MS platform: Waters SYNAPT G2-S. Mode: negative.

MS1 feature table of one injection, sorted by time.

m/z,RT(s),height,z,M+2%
341.136,641,2.6e2,-,-
311.219,641,2.4e2,-,-
431.173,641,2.3e2,-,-
313.101,641,2.3e2,-,-
280.966,641,1.6e2,-,-
220.152,641,1.6e2,-,-
423.145,641,1.5e2,-,-
576.121,644,2.9e2,-,-
323.161,644,2.3e2,-,-
129.028,644,2.2e2,-,-
179.045,644,1.9e2,-,-
193.095,644,1.9e2,-,-
102.969,644,1.6e2,-,-
237.115,644,1.6e2,-,-
435.263,644,1.4e2,-,-
659.359,644,1.4e2,-,-
515.304,647,2.8e2,-,-
251.168,647,1.5e2,-,-
86.998,647,1.3e2,-,-
124.051,650,2.2e2,-,-
153.982,650,2.2e2,-,-
668.475,650,2.2e2,-,-
491.338,650,2.1e2,-,-
157.941,650,2.0e2,-,-
323.119,650,1.8e2,-,-
835.421,650,1.8e2,-,-
285.133,650,1.7e2,-,-
154.024,650,1.5e2,-,-
214.057,650,1.5e2,-,-
565.289,650,1.3e2,-,-
481.405,653,2.6e2,-,-
441.284,653,2.4e2,-,-
455.123,653,2.0e2,-,-
669.414,653,1.7e2,-,-
440.172,653,1.7e2,-,-
263.165,656,2.4e2,-,-
200.865,656,2.2e2,-,-
239.068,656,2.2e2,-,-
387.275,656,1.7e2,-,-
240.029,656,1.6e2,-,-
378.906,656,1.5e2,-,-
612.272,659,2.3e2,-,-
1017.566,659,2.2e2,-,-
238.076,659,1.9e2,-,-
395.250,659,1.8e2,-,-
817.448,659,1.4e2,-,-
257.043,662,2.9e2,-,-
499.339,662,2.5e2,-,-
1031.487,662,2.3e2,-,-
204.947,662,1.8e2,-,-
243.199,662,1.8e2,-,-
380.151,662,1.7e2,-,-
269.137,662,1.4e2,-,-
341.263,665,2.7e2,-,-
161.903,665,2.3e2,-,-
655.377,665,2.0e2,-,-
441.186,665,2.0e2,-,-
117.939,665,1.8e2,-,-
287.185,665,1.6e2,-,-
223.104,665,1.4e2,-,-
554.231,670,2.4e2,-,-
93.047,670,1.8e2,-,-
474.265,670,1.7e2,-,-
468.198,670,1.6e2,-,-
308.146,670,1.4e2,-,-
395.302,670,1.4e2,-,-
160.985,673,2.5e2,-,-
297.018,673,2.0e2,-,-
299.147,673,1.8e2,-,-
738.432,673,1.5e2,-,-
206.015,673,1.4e2,-,-
451.195,673,1.3e2,-,-
289.084,673,1.2e2,-,-
313.172,676,2.8e2,-,-
349.233,676,2.3e2,-,-
510.285,676,1.7e2,-,-
281.140,676,1.5e2,-,-
338.202,676,1.4e2,-,-
817.442,676,1.3e2,-,-
196.068,679,2.2e2,-,-
287.222,679,1.6e2,-,-
382.220,679,1.5e2,-,-
379.084,679,1.5e2,-,-
409.133,679,1.4e2,-,-
168.039,682,1.7e2,-,-
166.934,682,1.6e2,-,-
145.060,682,1.4e2,-,-
378.146,685,2.4e2,-,-
461.140,685,1.7e2,-,-
489.280,685,1.5e2,-,-
249.119,685,1.5e2,-,-
325.137,685,1.5e2,-,-
280.159,685,1.4e2,-,-
431.171,688,2.4e2,-,-
154.072,688,2.3e2,-,-
963.576,688,2.2e2,-,-
197.068,688,1.8e2,-,-
429.137,688,1.5e2,-,-
173.037,688,1.3e2,-,-
344.128,691,2.2e2,-,-
